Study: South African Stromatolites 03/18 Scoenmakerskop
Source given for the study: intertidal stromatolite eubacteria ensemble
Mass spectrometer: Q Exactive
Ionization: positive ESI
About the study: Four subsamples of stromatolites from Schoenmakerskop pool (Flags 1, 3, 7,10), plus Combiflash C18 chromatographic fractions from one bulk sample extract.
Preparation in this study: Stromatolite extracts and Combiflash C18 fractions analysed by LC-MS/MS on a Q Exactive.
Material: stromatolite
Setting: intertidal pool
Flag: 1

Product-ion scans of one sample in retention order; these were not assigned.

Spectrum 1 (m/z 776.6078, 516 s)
peakList <- data.frame(peak_mz = c(140.068, 180.086, 184.074, 185.077, 377.305, 391.281, 417.297, 604.538, 655.528, 659.520, 689.549, 702.593, 714.608, 776.607),
  rel_int = c(591, 47, 729, 49, 42, 90, 138, 48, 999, 42, 255, 47, 144, 535))

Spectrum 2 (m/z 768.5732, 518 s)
peakList <- data.frame(peak_mz = c(86.097, 124.999, 146.982, 184.073, 236.149, 252.145, 579.532, 585.480, 709.478),
  rel_int = c(125, 52, 112, 999, 87, 56, 54, 55, 44))

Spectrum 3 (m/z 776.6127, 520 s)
peakList <- data.frame(peak_mz = c(81.070, 86.097, 91.905, 125.000, 140.068, 184.073, 185.077, 391.282, 417.297, 655.528, 673.546, 689.552, 714.599, 776.608),
  rel_int = c(30, 112, 30, 55, 405, 999, 55, 61, 74, 601, 32, 194, 73, 341))

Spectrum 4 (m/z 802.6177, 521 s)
peakList <- data.frame(peak_mz = c(140.068, 184.074, 377.306, 399.288, 417.298, 681.543, 685.535, 699.555, 715.557, 740.619, 802.621),
  rel_int = c(721, 41, 63, 35, 269, 999, 60, 32, 250, 118, 583))

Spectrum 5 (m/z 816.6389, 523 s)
peakList <- data.frame(peak_mz = c(86.097, 140.068, 146.982, 184.073, 417.298, 431.314, 496.301, 633.521, 695.558, 699.549, 729.568, 754.631, 757.516, 816.648),
  rel_int = c(90, 620, 109, 250, 158, 136, 82, 86, 999, 107, 305, 87, 134, 595))

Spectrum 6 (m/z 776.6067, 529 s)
peakList <- data.frame(peak_mz = c(86.097, 140.068, 184.074, 185.077, 236.149, 391.283, 417.299, 655.527, 659.527, 673.544, 689.548, 702.594, 714.598, 776.604),
  rel_int = c(90, 675, 754, 98, 82, 167, 113, 999, 89, 85, 291, 67, 135, 618))

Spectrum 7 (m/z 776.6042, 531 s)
peakList <- data.frame(peak_mz = c(86.097, 91.906, 140.068, 184.074, 185.077, 351.291, 391.283, 417.297, 655.527, 659.522, 673.536, 689.545, 714.600, 776.608),
  rel_int = c(89, 46, 699, 520, 65, 63, 98, 143, 999, 65, 37, 290, 121, 668))

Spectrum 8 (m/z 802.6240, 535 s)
peakList <- data.frame(peak_mz = c(86.096, 122.058, 125.000, 140.068, 184.073, 377.304, 399.288, 417.297, 681.543, 685.539, 699.556, 715.555, 740.615, 802.620),
  rel_int = c(95, 39, 44, 655, 761, 52, 32, 244, 999, 76, 45, 245, 112, 559))

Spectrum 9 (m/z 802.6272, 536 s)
peakList <- data.frame(peak_mz = c(86.097, 125.000, 140.068, 184.073, 377.306, 417.298, 681.543, 685.539, 715.560, 740.617, 802.622),
  rel_int = c(138, 62, 451, 999, 54, 185, 638, 60, 189, 71, 394))

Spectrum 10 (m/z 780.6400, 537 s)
peakList <- data.frame(peak_mz = c(95.086, 100.076, 118.086, 160.097, 184.074, 216.124, 236.149, 252.144, 436.380, 454.389, 498.379, 516.389, 591.533, 780.638),
  rel_int = c(30, 35, 222, 25, 58, 34, 92, 698, 36, 70, 281, 500, 36, 999))

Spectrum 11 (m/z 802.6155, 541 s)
peakList <- data.frame(peak_mz = c(86.097, 125.000, 140.068, 184.073, 377.305, 417.298, 681.543, 685.538, 715.559, 740.618, 802.623),
  rel_int = c(115, 59, 370, 999, 36, 148, 567, 41, 151, 72, 318))

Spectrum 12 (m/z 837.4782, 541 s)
peakList <- data.frame(peak_mz = c(184.073, 299.198, 313.275, 353.268, 373.236, 599.248, 611.465, 837.479),
  rel_int = c(177, 51, 40, 49, 144, 32, 999, 52))

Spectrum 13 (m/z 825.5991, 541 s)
peakList <- data.frame(peak_mz = c(176.092, 184.074, 266.284, 274.069, 504.513, 534.525, 552.535),
  rel_int = c(221, 68, 33, 427, 38, 52, 999))

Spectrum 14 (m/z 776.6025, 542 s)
peakList <- data.frame(peak_mz = c(86.097, 91.904, 140.068, 184.073, 185.077, 236.150, 327.380, 391.285, 410.361, 417.298, 655.528, 689.549, 714.606, 776.608),
  rel_int = c(47, 38, 572, 432, 49, 51, 38, 95, 38, 110, 999, 310, 141, 664))

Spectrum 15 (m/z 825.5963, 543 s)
peakList <- data.frame(peak_mz = c(81.070, 95.085, 176.092, 184.074, 266.284, 274.069, 504.515, 534.523, 552.535),
  rel_int = c(34, 37, 223, 75, 32, 462, 40, 46, 999))

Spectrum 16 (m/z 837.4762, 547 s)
peakList <- data.frame(peak_mz = c(86.097, 91.905, 125.000, 184.073, 185.077, 313.274, 353.266, 373.234, 491.259, 611.465, 769.485, 837.476),
  rel_int = c(78, 37, 63, 842, 88, 49, 46, 112, 33, 999, 100, 42))

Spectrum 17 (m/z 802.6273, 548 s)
peakList <- data.frame(peak_mz = c(86.097, 125.000, 140.068, 184.074, 377.308, 399.288, 417.298, 681.543, 685.540, 699.557, 715.559, 740.617, 802.621),
  rel_int = c(113, 60, 709, 998, 58, 34, 254, 999, 66, 38, 296, 127, 600))

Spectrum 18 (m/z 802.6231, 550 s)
peakList <- data.frame(peak_mz = c(86.096, 125.000, 140.068, 184.073, 377.306, 399.288, 417.298, 681.543, 685.538, 699.549, 715.562, 728.616, 740.617, 802.622),
  rel_int = c(64, 36, 739, 512, 64, 31, 261, 999, 62, 56, 284, 35, 120, 554))

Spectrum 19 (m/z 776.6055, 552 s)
peakList <- data.frame(peak_mz = c(86.096, 91.905, 140.068, 184.073, 185.077, 236.149, 391.282, 417.298, 655.528, 689.550, 702.599, 714.598, 758.592, 776.611),
  rel_int = c(75, 55, 615, 392, 44, 105, 103, 123, 999, 356, 48, 99, 85, 546))

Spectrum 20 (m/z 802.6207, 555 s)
peakList <- data.frame(peak_mz = c(122.058, 140.068, 184.073, 377.306, 417.298, 681.543, 685.537, 699.558, 715.564, 728.614, 740.618, 802.621),
  rel_int = c(43, 736, 217, 76, 274, 999, 80, 52, 292, 40, 119, 651))

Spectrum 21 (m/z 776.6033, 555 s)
peakList <- data.frame(peak_mz = c(86.097, 140.068, 184.073, 236.149, 391.283, 417.298, 655.527, 655.637, 659.523, 689.551, 702.600, 714.599, 758.586, 776.609),
  rel_int = c(66, 733, 440, 101, 90, 107, 999, 50, 73, 297, 43, 118, 59, 526))

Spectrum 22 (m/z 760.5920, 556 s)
peakList <- data.frame(peak_mz = c(86.097, 125.000, 184.073, 673.538, 686.570, 760.602),
  rel_int = c(107, 48, 999, 150, 32, 102))

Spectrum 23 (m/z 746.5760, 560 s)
peakList <- data.frame(peak_mz = c(81.070, 86.097, 95.086, 125.000, 184.073, 493.276, 494.281, 591.534, 605.547),
  rel_int = c(38, 91, 42, 44, 999, 86, 127, 51, 31))

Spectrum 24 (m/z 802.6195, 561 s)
peakList <- data.frame(peak_mz = c(86.097, 140.068, 184.073, 377.306, 417.297, 681.542, 685.539, 699.553, 715.562, 740.617, 802.622),
  rel_int = c(34, 738, 269, 62, 265, 999, 59, 53, 288, 126, 598))

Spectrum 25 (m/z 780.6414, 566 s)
peakList <- data.frame(peak_mz = c(95.086, 100.076, 118.086, 184.074, 216.122, 236.150, 252.144, 436.378, 454.388, 498.378, 514.409, 516.389, 591.535, 780.638),
  rel_int = c(33, 27, 202, 64, 35, 130, 659, 29, 64, 275, 26, 474, 40, 999))

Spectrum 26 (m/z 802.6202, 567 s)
peakList <- data.frame(peak_mz = c(122.058, 140.068, 184.073, 377.306, 417.297, 681.543, 685.537, 699.559, 715.563, 728.618, 740.618, 802.624),
  rel_int = c(39, 703, 204, 59, 259, 999, 64, 44, 264, 38, 114, 635))

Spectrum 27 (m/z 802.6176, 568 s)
peakList <- data.frame(peak_mz = c(86.097, 140.068, 184.074, 377.306, 417.297, 681.543, 685.539, 715.565, 728.614, 740.619, 802.622),
  rel_int = c(35, 650, 206, 54, 280, 999, 78, 245, 36, 124, 557))

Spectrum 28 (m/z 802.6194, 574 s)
peakList <- data.frame(peak_mz = c(91.905, 140.068, 184.074, 347.219, 377.307, 399.289, 417.297, 681.543, 685.538, 699.557, 715.562, 728.616, 740.617, 802.624),
  rel_int = c(35, 727, 136, 33, 59, 32, 266, 999, 71, 40, 300, 41, 109, 557))

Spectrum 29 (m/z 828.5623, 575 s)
peakList <- data.frame(peak_mz = c(86.097, 125.000, 184.073, 347.219, 741.527),
  rel_int = c(107, 46, 999, 80, 248))

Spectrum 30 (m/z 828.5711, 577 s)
peakList <- data.frame(peak_mz = c(86.097, 125.000, 184.073, 347.220, 741.527),
  rel_int = c(114, 61, 999, 162, 510))

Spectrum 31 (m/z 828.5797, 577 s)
peakList <- data.frame(peak_mz = c(86.097, 125.000, 184.073, 347.219, 587.428, 741.528, 769.522),
  rel_int = c(134, 59, 999, 219, 38, 661, 30))

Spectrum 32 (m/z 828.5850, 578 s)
peakList <- data.frame(peak_mz = c(86.097, 113.060, 125.000, 184.073, 347.220, 459.272, 587.425, 685.498, 741.527, 828.593),
  rel_int = c(149, 32, 45, 999, 260, 35, 46, 33, 761, 140))

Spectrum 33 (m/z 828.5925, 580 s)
peakList <- data.frame(peak_mz = c(86.097, 113.060, 125.000, 184.073, 347.220, 459.271, 587.427, 741.528, 769.523, 828.595),
  rel_int = c(97, 30, 52, 834, 314, 37, 62, 999, 48, 192))

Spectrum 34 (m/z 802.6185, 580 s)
peakList <- data.frame(peak_mz = c(122.058, 140.068, 184.074, 377.305, 417.297, 681.543, 685.540, 699.554, 715.566, 728.614, 740.619, 802.623),
  rel_int = c(39, 706, 99, 55, 248, 999, 63, 31, 313, 53, 122, 557))

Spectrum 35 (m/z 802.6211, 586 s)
peakList <- data.frame(peak_mz = c(91.906, 113.060, 140.068, 184.075, 377.308, 417.297, 433.297, 681.543, 685.539, 699.561, 715.571, 728.619, 740.620, 802.628),
  rel_int = c(42, 33, 710, 65, 53, 248, 34, 999, 93, 35, 281, 56, 103, 623))

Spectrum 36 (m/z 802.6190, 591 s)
peakList <- data.frame(peak_mz = c(78.075, 91.903, 121.101, 122.058, 132.134, 140.068, 184.073, 377.305, 417.299, 549.986, 681.543, 715.564, 740.617, 802.624),
  rel_int = c(37, 41, 33, 34, 31, 642, 173, 40, 286, 41, 999, 351, 162, 676))

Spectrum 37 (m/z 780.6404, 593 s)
peakList <- data.frame(peak_mz = c(81.070, 95.086, 118.086, 160.097, 184.073, 236.149, 252.144, 436.379, 454.387, 498.379, 502.411, 514.411, 516.389, 780.639),
  rel_int = c(26, 31, 165, 24, 53, 185, 631, 31, 48, 252, 30, 49, 467, 999))

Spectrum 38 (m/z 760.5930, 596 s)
peakList <- data.frame(peak_mz = c(86.097, 125.000, 184.074, 673.538, 686.569, 760.604),
  rel_int = c(101, 50, 999, 159, 33, 127))

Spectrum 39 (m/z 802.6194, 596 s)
peakList <- data.frame(peak_mz = c(91.905, 113.060, 140.068, 184.073, 377.305, 417.298, 448.359, 681.544, 685.535, 699.548, 715.572, 728.613, 740.615, 802.627),
  rel_int = c(52, 38, 676, 81, 60, 254, 32, 999, 70, 60, 399, 79, 105, 636))

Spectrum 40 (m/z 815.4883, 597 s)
peakList <- data.frame(peak_mz = c(184.074, 351.250, 353.266, 493.278, 495.293, 577.269, 589.480, 747.502, 815.492),
  rel_int = c(31, 44, 31, 96, 173, 30, 401, 999, 65))

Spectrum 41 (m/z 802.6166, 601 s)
peakList <- data.frame(peak_mz = c(91.905, 98.097, 114.089, 140.068, 184.074, 277.938, 377.306, 417.297, 517.717, 681.543, 685.533, 715.572, 728.608, 740.619),
  rel_int = c(44, 34, 36, 720, 97, 30, 52, 292, 30, 999, 81, 422, 40, 138))

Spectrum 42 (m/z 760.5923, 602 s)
peakList <- data.frame(peak_mz = c(86.097, 125.000, 184.073, 673.538),
  rel_int = c(98, 40, 999, 145))

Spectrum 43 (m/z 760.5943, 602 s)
peakList <- data.frame(peak_mz = c(86.097, 125.000, 184.073, 673.538, 686.569, 760.604),
  rel_int = c(101, 45, 999, 148, 30, 113))

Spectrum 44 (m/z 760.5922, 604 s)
peakList <- data.frame(peak_mz = c(86.097, 125.000, 184.073, 673.538, 686.570),
  rel_int = c(104, 44, 999, 161, 38))

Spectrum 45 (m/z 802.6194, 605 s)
peakList <- data.frame(peak_mz = c(91.903, 113.060, 140.068, 184.073, 289.284, 377.306, 417.298, 681.543, 685.537, 699.552, 715.576, 728.613, 740.612, 802.624),
  rel_int = c(36, 32, 629, 56, 34, 37, 262, 999, 85, 51, 387, 61, 124, 658))

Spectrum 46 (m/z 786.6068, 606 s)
peakList <- data.frame(peak_mz = c(86.097, 125.000, 184.073, 699.554, 786.617),
  rel_int = c(107, 49, 999, 104, 80))

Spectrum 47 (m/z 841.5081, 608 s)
peakList <- data.frame(peak_mz = c(91.903, 493.278, 521.305, 615.497, 773.518, 841.509),
  rel_int = c(36, 205, 80, 279, 999, 35))

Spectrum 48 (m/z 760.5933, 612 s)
peakList <- data.frame(peak_mz = c(86.097, 125.000, 184.073, 673.538, 686.571, 760.603),
  rel_int = c(101, 55, 999, 176, 41, 148))

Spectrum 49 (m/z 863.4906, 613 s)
peakList <- data.frame(peak_mz = c(134.007, 184.074, 197.080, 235.096, 270.986, 288.995, 301.211, 325.211, 329.027, 555.560, 583.253, 589.706, 607.254, 863.492),
  rel_int = c(21, 52, 24, 31, 144, 25, 38, 47, 198, 22, 368, 21, 214, 999))

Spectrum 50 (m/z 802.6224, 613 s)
peakList <- data.frame(peak_mz = c(91.906, 95.086, 140.068, 377.306, 417.298, 637.221, 681.543, 685.539, 715.576, 728.613, 740.615),
  rel_int = c(113, 45, 653, 59, 241, 40, 999, 85, 406, 115, 120))

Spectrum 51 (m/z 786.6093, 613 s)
peakList <- data.frame(peak_mz = c(86.097, 125.000, 184.074, 699.554, 786.621),
  rel_int = c(99, 50, 999, 153, 119))

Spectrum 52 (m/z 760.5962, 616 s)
peakList <- data.frame(peak_mz = c(86.097, 125.000, 184.074, 673.539, 686.571, 760.606),
  rel_int = c(90, 46, 999, 270, 59, 164))

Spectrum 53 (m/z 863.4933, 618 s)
peakList <- data.frame(peak_mz = c(91.906, 197.082, 235.097, 270.986, 329.028, 515.793, 536.541, 537.546, 555.554, 583.253, 607.252, 720.602, 781.834, 863.492),
  rel_int = c(60, 78, 96, 116, 157, 47, 69, 190, 87, 379, 149, 59, 47, 999))

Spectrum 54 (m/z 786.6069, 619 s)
peakList <- data.frame(peak_mz = c(86.097, 125.000, 184.073, 699.554, 712.586, 786.618),
  rel_int = c(89, 50, 999, 124, 30, 101))

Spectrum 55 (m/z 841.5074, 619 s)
peakList <- data.frame(peak_mz = c(95.086, 377.267, 497.309, 517.277, 615.497, 773.517, 841.515),
  rel_int = c(33, 32, 203, 83, 304, 999, 33))

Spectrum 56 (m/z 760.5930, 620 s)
peakList <- data.frame(peak_mz = c(86.097, 125.000, 184.073, 673.538, 686.572, 760.602),
  rel_int = c(90, 53, 999, 207, 48, 155))

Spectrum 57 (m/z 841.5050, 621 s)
peakList <- data.frame(peak_mz = c(497.309, 517.277, 615.496, 773.517, 841.508),
  rel_int = c(188, 86, 358, 999, 31))

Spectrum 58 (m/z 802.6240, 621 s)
peakList <- data.frame(peak_mz = c(91.905, 140.068, 372.922, 414.148, 417.298, 432.155, 456.954, 474.170, 492.177, 681.544, 715.581, 728.613, 740.617, 802.629),
  rel_int = c(144, 762, 64, 64, 273, 112, 67, 73, 559, 999, 573, 130, 179, 757))

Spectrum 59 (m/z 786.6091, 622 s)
peakList <- data.frame(peak_mz = c(86.097, 125.000, 184.073, 417.298, 699.554, 712.584, 786.620),
  rel_int = c(108, 51, 999, 34, 258, 53, 174))

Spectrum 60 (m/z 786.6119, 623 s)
peakList <- data.frame(peak_mz = c(86.097, 125.000, 184.074, 417.297, 699.554, 712.584, 786.620),
  rel_int = c(104, 51, 999, 31, 287, 53, 195))

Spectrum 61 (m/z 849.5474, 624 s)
peakList <- data.frame(peak_mz = c(91.905, 144.071, 545.308, 849.548),
  rel_int = c(128, 44, 372, 999))

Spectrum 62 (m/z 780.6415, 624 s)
peakList <- data.frame(peak_mz = c(118.086, 144.102, 160.097, 216.123, 236.149, 252.144, 436.375, 454.389, 496.396, 498.379, 502.410, 514.410, 516.388, 780.642),
  rel_int = c(159, 26, 24, 28, 192, 548, 28, 57, 26, 234, 34, 39, 386, 999))

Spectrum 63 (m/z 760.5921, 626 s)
peakList <- data.frame(peak_mz = c(86.097, 113.060, 125.000, 184.073, 299.062, 673.538, 686.566),
  rel_int = c(90, 31, 49, 999, 34, 289, 72))

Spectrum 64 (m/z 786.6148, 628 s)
peakList <- data.frame(peak_mz = c(86.097, 125.000, 184.074, 417.299, 699.554, 712.585, 786.621),
  rel_int = c(103, 54, 999, 44, 430, 80, 290))

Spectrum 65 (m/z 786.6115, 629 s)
peakList <- data.frame(peak_mz = c(86.097, 125.000, 184.073, 417.297, 699.554, 712.586, 786.620),
  rel_int = c(90, 61, 999, 30, 248, 55, 172))

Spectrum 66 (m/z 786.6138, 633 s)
peakList <- data.frame(peak_mz = c(86.097, 113.060, 125.000, 184.074, 417.299, 699.554, 712.587, 786.622),
  rel_int = c(104, 39, 40, 999, 63, 470, 90, 334))

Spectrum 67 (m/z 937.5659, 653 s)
peakList <- data.frame(peak_mz = c(297.160, 298.169, 529.247, 544.230, 557.240, 585.235, 589.265, 617.261, 895.558),
  rel_int = c(57, 36, 193, 64, 133, 141, 75, 999, 172))

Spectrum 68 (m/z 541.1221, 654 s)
peakList <- data.frame(peak_mz = c(91.058, 91.905, 146.837, 301.059, 302.062, 303.058, 365.313, 541.121),
  rel_int = c(74, 90, 43, 112, 135, 103, 50, 999))

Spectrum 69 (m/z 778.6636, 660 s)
peakList <- data.frame(peak_mz = c(85.029, 91.906, 144.102, 236.150, 482.385, 491.023, 496.335, 496.398, 500.393, 514.412, 545.190, 750.723, 778.659),
  rel_int = c(30, 40, 134, 801, 108, 27, 46, 137, 203, 220, 27, 33, 999))

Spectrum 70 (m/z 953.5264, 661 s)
peakList <- data.frame(peak_mz = c(91.907, 455.171, 483.164, 515.193, 539.193, 560.228, 587.214, 588.222, 615.208, 619.238, 629.224, 643.205, 647.236, 675.229),
  rel_int = c(70, 125, 126, 73, 68, 118, 137, 999, 238, 65, 67, 186, 73, 304))

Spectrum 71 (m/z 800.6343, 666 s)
peakList <- data.frame(peak_mz = c(85.029, 113.059, 417.297, 431.314, 713.569, 726.600, 800.633),
  rel_int = c(32, 82, 67, 45, 999, 181, 656))

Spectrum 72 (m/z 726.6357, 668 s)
peakList <- data.frame(peak_mz = c(91.905, 144.103, 147.097, 236.149, 327.085, 357.440, 456.372, 470.386, 474.379, 488.395, 630.807, 639.460, 708.358, 726.627),
  rel_int = c(91, 111, 45, 599, 54, 63, 97, 117, 154, 192, 61, 156, 69, 999))

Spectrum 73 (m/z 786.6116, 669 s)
peakList <- data.frame(peak_mz = c(85.029, 86.097, 95.086, 113.060, 125.000, 184.074, 313.275, 337.274, 430.323, 444.194, 575.503, 699.554, 712.590, 786.618),
  rel_int = c(35, 96, 33, 38, 49, 999, 248, 117, 37, 34, 96, 382, 60, 369))

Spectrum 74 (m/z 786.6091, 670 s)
peakList <- data.frame(peak_mz = c(81.070, 86.097, 95.086, 113.060, 125.000, 184.073, 313.274, 337.273, 397.276, 417.298, 575.504, 699.554, 712.582),
  rel_int = c(32, 99, 42, 38, 32, 999, 191, 137, 32, 69, 81, 530, 99))

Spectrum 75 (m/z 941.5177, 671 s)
peakList <- data.frame(peak_mz = c(515.157, 516.159, 527.192, 528.197, 545.202, 557.191, 558.188, 576.222, 603.207, 604.212, 630.217, 631.206, 659.359, 663.239),
  rel_int = c(144, 71, 329, 175, 149, 122, 268, 209, 629, 613, 79, 999, 101, 179))

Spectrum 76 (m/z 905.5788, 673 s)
peakList <- data.frame(peak_mz = c(380.448, 493.226, 507.239, 535.232, 539.242, 567.175, 567.261, 595.255, 609.269, 626.274, 627.284, 785.523, 851.644, 905.578),
  rel_int = c(33, 57, 92, 65, 43, 55, 926, 118, 96, 355, 999, 39, 35, 838))

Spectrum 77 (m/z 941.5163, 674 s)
peakList <- data.frame(peak_mz = c(91.907, 515.156, 527.193, 528.198, 545.206, 557.190, 558.194, 576.223, 603.210, 604.211, 630.224, 631.208, 659.359, 663.238),
  rel_int = c(74, 108, 262, 137, 140, 110, 335, 158, 525, 403, 152, 999, 58, 80))

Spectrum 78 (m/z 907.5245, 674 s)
peakList <- data.frame(peak_mz = c(441.193, 495.166, 496.173, 541.207, 553.221, 568.263, 569.203, 597.198, 628.206, 629.220),
  rel_int = c(57, 84, 108, 111, 108, 41, 999, 137, 123, 366))

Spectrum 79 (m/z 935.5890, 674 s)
peakList <- data.frame(peak_mz = c(222.127, 239.154, 267.149, 456.147, 488.182, 549.250, 565.249, 580.247, 582.247, 593.240, 597.270, 625.267, 871.541, 903.564),
  rel_int = c(35, 41, 111, 33, 88, 85, 165, 54, 51, 344, 215, 999, 133, 461))

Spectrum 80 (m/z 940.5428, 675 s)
peakList <- data.frame(peak_mz = c(274.312, 283.263, 498.185, 515.155, 527.193, 556.197, 557.199, 570.207, 588.224, 603.208, 629.225, 630.229, 662.243, 804.571),
  rel_int = c(76, 78, 198, 79, 196, 571, 999, 137, 90, 743, 423, 937, 126, 137))

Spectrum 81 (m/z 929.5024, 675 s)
peakList <- data.frame(peak_mz = c(240.942, 252.107, 555.305, 574.182, 575.190, 575.271, 577.169, 578.179, 591.185, 618.175, 619.183, 650.193, 651.206, 929.495),
  rel_int = c(51, 46, 46, 999, 849, 66, 99, 49, 229, 54, 145, 74, 741, 246))

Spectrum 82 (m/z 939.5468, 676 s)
peakList <- data.frame(peak_mz = c(91.904, 497.186, 556.196, 569.204, 587.215, 629.226, 661.246, 803.569),
  rel_int = c(33, 153, 999, 79, 46, 840, 112, 143))

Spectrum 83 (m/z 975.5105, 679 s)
peakList <- data.frame(peak_mz = c(121.832, 261.985, 265.238, 333.755, 453.368, 539.195, 561.175, 593.202, 602.205, 637.191, 665.186, 696.205, 697.210, 915.502),
  rel_int = c(43, 50, 64, 56, 51, 161, 118, 889, 57, 603, 999, 171, 137, 80))

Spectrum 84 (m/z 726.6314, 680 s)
peakList <- data.frame(peak_mz = c(93.025, 144.102, 162.113, 199.025, 217.131, 235.097, 236.150, 456.369, 470.386, 474.380, 488.394, 639.462, 652.493, 726.629),
  rel_int = c(31, 147, 37, 31, 33, 41, 749, 143, 94, 154, 247, 198, 56, 999))

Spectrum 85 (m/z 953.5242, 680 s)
peakList <- data.frame(peak_mz = c(455.173, 483.167, 527.158, 528.156, 539.194, 540.196, 557.205, 570.172, 587.215, 588.222, 615.211, 616.213, 643.205, 675.230),
  rel_int = c(63, 62, 123, 65, 319, 232, 203, 76, 68, 212, 779, 885, 999, 266))

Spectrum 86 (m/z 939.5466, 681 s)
peakList <- data.frame(peak_mz = c(91.906, 497.183, 556.196, 569.202, 597.205, 603.235, 604.238, 629.124, 629.226, 661.258),
  rel_int = c(39, 148, 999, 65, 34, 38, 90, 37, 707, 87))

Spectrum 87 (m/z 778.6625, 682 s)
peakList <- data.frame(peak_mz = c(81.070, 95.086, 144.102, 162.113, 236.150, 271.929, 482.382, 496.403, 500.396, 514.410, 691.498, 740.711, 760.751, 778.662),
  rel_int = c(27, 38, 110, 36, 798, 28, 125, 144, 185, 351, 53, 27, 33, 999))

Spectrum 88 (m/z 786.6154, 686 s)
peakList <- data.frame(peak_mz = c(85.029, 86.097, 113.060, 124.999, 184.074, 251.237, 325.275, 339.289, 417.299, 699.555, 712.587, 786.622),
  rel_int = c(41, 112, 47, 45, 998, 32, 33, 34, 93, 999, 222, 675))

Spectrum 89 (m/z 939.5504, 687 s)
peakList <- data.frame(peak_mz = c(497.182, 524.172, 556.196, 569.204, 587.221, 597.202, 629.226, 661.251),
  rel_int = c(143, 43, 999, 67, 41, 35, 703, 87))

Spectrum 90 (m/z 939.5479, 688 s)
peakList <- data.frame(peak_mz = c(91.905, 497.184, 524.167, 556.196, 569.207, 587.214, 597.203, 629.226, 661.251),
  rel_int = c(45, 150, 40, 999, 51, 33, 39, 762, 103))

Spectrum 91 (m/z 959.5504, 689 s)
peakList <- data.frame(peak_mz = c(91.906, 140.989, 445.942, 527.201, 545.217, 577.240, 578.792, 621.233, 649.224, 802.161, 815.808, 927.523),
  rel_int = c(71, 40, 45, 73, 542, 186, 53, 999, 309, 59, 47, 359))
